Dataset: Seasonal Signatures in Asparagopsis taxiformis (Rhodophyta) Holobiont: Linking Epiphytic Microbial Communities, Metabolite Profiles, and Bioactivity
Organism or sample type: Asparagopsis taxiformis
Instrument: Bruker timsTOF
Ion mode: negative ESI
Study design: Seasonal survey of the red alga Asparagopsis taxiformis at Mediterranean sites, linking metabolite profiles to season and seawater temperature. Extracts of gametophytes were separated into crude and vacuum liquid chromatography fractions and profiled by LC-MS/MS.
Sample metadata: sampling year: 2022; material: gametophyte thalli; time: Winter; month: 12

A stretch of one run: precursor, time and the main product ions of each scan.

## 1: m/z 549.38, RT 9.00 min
229.18	999
230.18	99
231.18	60
319.19	80
549.39	192

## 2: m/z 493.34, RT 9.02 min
111.01	10
255.23	19
363.19	12
363.21	12
433.26	18
493.34	999

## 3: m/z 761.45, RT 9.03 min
126.91	258
329.28	164
761.46	999

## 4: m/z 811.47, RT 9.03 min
126.91	571
641.39	246
811.43	147
811.47	999

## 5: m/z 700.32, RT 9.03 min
126.90	250
255.23	473
312.29	999
491.33	368
641.39	289
641.57	473

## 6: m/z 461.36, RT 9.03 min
255.23	212
461.36	999

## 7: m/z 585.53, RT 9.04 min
255.23	999
256.24	150

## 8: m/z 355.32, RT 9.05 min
355.32	999

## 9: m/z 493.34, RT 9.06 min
255.23	34
363.18	24
433.26	23
493.34	999

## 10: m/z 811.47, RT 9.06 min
126.91	286
255.23	92
265.18	227
762.24	66
811.47	999

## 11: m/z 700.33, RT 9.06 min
163.08	267
167.07	227
181.09	189
253.09	137
264.99	149
312.28	416
312.29	999
313.30	182
325.01	137
516.28	345
641.40	175
641.57	420
655.62	171

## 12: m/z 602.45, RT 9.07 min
126.91	999
270.25	120
271.23	126
303.23	109
602.41	135
602.44	569

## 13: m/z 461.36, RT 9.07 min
255.24	302
461.36	999

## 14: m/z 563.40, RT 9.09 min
132.29	31
183.18	21
229.18	999
230.18	99
243.20	48
255.24	98
256.24	56
305.20	22
319.18	21
333.21	128
334.21	34
563.40	103

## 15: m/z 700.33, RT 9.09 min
126.91	189
167.07	348
284.99	144
312.19	174
312.29	999
313.30	269
403.16	159
641.57	303
642.40	185

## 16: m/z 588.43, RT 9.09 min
112.99	39
126.91	77
255.23	999
256.24	476
257.24	106
296.22	29
437.22	42
588.43	215

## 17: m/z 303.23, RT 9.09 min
256.24	330
257.24	51
303.23	999

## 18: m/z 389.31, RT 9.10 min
329.29	999

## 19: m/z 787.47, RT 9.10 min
126.91	320
255.24	298
589.39	164
785.44	303
785.68	182
787.47	999

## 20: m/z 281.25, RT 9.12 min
281.23	8
281.25	999

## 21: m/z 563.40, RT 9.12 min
126.90	22
229.18	999
230.18	102
243.20	255
244.20	28
255.23	104
256.24	32
257.21	24
281.25	113
319.20	37
333.21	133
334.21	46
563.40	105

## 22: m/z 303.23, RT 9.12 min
174.41	25
256.24	165
257.24	41
303.23	999

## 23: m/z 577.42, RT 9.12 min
126.90	131
243.20	999
244.20	233
257.21	133
323.15	108
333.21	430
577.41	151

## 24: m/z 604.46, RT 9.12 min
126.91	238
602.44	67
604.46	999

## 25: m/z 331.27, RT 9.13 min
126.90	724
314.26	383
331.06	732
331.27	999

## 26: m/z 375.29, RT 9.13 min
281.25	999

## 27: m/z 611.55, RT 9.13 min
281.25	999
282.25	196

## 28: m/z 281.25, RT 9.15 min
281.25	999

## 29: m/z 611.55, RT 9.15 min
281.25	999
282.25	171

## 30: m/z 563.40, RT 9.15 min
229.18	490
230.19	83
243.20	317
244.20	55
255.23	21
281.25	999
282.25	214
319.20	48
333.21	35
563.40	182

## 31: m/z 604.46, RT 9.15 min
126.90	209
604.43	332
604.46	999

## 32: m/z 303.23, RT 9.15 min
238.68	42
246.02	40
256.24	231
303.23	999

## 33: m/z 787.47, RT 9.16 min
126.91	178
235.14	87
255.23	91
787.47	999
787.53	77

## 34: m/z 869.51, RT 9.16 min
126.90	150
255.23	215
823.50	147
869.51	999

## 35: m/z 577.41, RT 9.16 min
225.18	116
227.20	181
229.18	175
243.20	999
257.22	161
281.25	119
319.20	238
333.21	621
334.21	119
337.17	199
349.21	419
577.39	131
577.41	571

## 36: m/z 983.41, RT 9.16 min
126.91	809
855.49	164
855.51	183
856.49	93
983.41	999
983.45	116

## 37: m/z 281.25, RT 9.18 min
281.25	999

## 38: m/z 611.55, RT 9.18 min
281.25	999
282.25	160

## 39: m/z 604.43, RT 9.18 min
126.90	110
568.24	62
602.45	51
604.43	999
604.46	789

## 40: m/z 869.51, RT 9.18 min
126.91	200
255.23	166
491.33	93
869.51	999

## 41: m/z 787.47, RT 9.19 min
126.91	245
282.25	75
785.45	113
785.50	105
787.46	999

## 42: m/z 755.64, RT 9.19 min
112.99	24
126.91	38
281.25	999
282.25	217
473.38	25
474.39	31

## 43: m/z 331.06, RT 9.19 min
126.91	169
283.26	285
311.28	158
329.29	515
331.05	999
331.29	308

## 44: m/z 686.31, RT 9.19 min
281.25	999
312.29	983
641.58	452
642.58	325
686.51	769

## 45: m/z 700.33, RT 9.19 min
126.90	252
181.09	140
253.10	131
255.23	110
305.00	137
312.29	999
313.30	482
476.27	219
516.29	186
641.57	419

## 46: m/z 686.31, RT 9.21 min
281.25	889
305.00	699
312.29	519
312.29	669
456.27	539
641.57	999
686.50	480

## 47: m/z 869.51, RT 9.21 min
126.91	342
491.32	70
615.49	77
822.51	70
869.51	999

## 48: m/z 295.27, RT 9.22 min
222.16	236
295.27	999

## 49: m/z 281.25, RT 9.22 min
181.91	6
281.19	5
281.23	7
281.25	999

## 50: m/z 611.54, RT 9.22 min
281.25	999
282.25	173

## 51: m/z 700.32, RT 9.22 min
255.24	105
264.99	76
281.24	73
312.29	999
313.30	150
426.28	65
456.27	107
476.28	129
496.28	131
516.27	88
516.29	226
641.57	242
642.58	72
698.70	91

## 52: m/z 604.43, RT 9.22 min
126.91	454
253.22	137
602.45	308
604.42	999
604.46	959

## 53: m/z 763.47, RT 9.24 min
126.90	45
281.25	24
464.21	13
529.26	18
763.40	18
763.47	999

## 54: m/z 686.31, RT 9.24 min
126.90	999
312.30	443
356.31	443
641.57	905
686.49	424
686.51	377

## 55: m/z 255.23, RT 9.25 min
254.22	5
255.23	999
256.24	205
257.24	20
462.24	6

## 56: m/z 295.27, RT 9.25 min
295.26	999

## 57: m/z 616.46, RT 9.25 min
282.25	286
601.45	346
616.42	902
616.46	999

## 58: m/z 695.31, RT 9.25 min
255.23	280
695.31	999

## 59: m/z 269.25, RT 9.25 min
269.25	999

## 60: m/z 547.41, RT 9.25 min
172.84	287
213.19	340
216.83	221
229.18	287
241.68	172
293.14	192
319.19	213
333.21	495
547.41	999

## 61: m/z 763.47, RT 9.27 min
126.91	28
161.10	15
161.10	14
225.01	11
268.99	11
329.29	15
529.26	11
763.32	17
763.47	999
763.52	18
763.83	10

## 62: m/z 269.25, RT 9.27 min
269.25	999

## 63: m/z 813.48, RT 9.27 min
126.91	60
281.24	80
281.25	68
813.48	999

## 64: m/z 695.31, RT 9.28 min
174.84	185
695.32	999

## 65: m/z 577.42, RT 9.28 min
126.90	29
197.19	39
229.18	34
243.20	999
244.20	98
257.21	114
269.25	32
270.25	23
333.21	65
334.21	34
405.23	29
533.35	39
575.46	27
577.42	193

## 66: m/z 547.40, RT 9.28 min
126.91	218
172.84	358
213.18	525
214.19	190
214.84	283
216.83	372
293.14	395
307.16	190
319.19	344
320.20	190
333.21	999
351.22	186
547.40	622

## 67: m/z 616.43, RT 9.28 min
204.90	95
281.25	119
282.25	67
283.26	54
284.26	87
363.19	90
531.38	115
601.45	106
616.43	999
616.46	134

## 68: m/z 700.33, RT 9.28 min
126.90	185
255.24	128
301.22	95
305.01	95
312.29	999
313.29	140
399.19	95
456.27	211
476.28	166
499.07	192
516.27	121
516.29	218
641.57	220
700.51	154

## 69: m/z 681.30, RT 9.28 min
126.91	999
253.09	180
255.23	162
312.29	180
636.60	175
681.30	517

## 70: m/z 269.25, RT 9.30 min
269.25	999

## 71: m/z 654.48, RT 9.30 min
126.91	45
312.27	25
438.38	30
654.48	999

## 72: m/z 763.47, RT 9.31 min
126.91	80
153.00	24
161.10	26
225.00	29
225.01	60
433.47	29
763.47	999

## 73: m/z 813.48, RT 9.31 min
126.90	102
245.16	47
251.20	59
281.25	38
811.46	41
813.48	999

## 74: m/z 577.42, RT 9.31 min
163.82	22
229.18	74
243.20	999
244.20	112
257.21	144
258.22	21
316.10	24
319.20	23
333.21	87
334.21	23
575.45	36
577.42	153

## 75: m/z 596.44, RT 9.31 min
531.36	84
533.35	422
534.35	167
596.43	999

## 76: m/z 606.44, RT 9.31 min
604.46	125
606.44	999

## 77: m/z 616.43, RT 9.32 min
126.91	307
281.24	171
283.26	245
363.18	324
531.36	166
531.38	193
602.45	166
616.42	999
616.45	548

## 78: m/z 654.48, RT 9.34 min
397.14	65
654.48	999

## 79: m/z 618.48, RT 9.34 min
126.91	51
363.18	168
531.38	114
561.60	71
601.45	160
616.42	235
618.48	999

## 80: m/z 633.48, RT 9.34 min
303.23	107
377.24	71
633.48	999

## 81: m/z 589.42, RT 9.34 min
188.29	87
239.20	248
241.21	70
255.20	476
255.23	109
256.24	100
257.22	225
257.24	78
281.25	123
333.21	128
349.21	538
350.21	102
507.28	59
589.42	999

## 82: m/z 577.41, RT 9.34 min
227.20	40
229.18	77
243.20	999
244.20	215
257.21	316
269.25	74
319.20	82
333.21	92
334.21	76
349.21	77
575.46	75
577.41	352

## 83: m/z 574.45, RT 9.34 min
126.91	164
243.20	235
572.44	139
574.45	999

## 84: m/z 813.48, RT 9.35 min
126.91	402
171.13	131
253.10	102
797.34	107
811.47	153
813.48	999

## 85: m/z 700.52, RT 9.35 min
126.91	95
255.23	91
305.00	70
312.29	999
313.30	220
396.25	84
456.27	89
496.27	97
516.29	138
517.29	148
520.27	70
540.27	91
641.57	277
700.52	497

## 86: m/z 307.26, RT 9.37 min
307.27	999

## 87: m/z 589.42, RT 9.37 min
157.23	60
239.20	209
240.21	59
255.20	131
255.23	176
256.24	223
257.21	70
257.22	52
333.21	66
349.20	351
350.21	83
589.42	999

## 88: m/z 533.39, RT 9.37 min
126.91	186
177.89	46
213.19	553
319.20	178
320.20	52
472.85	63
473.38	999
474.39	303
475.39	60
533.39	172

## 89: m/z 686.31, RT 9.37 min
305.00	350
312.29	737
641.57	999
642.57	372
686.51	277

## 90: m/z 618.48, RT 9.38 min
363.18	216
531.37	139
532.37	248
601.45	218
602.44	125
618.40	86
618.44	760
618.48	999

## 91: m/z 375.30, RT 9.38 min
307.26	999
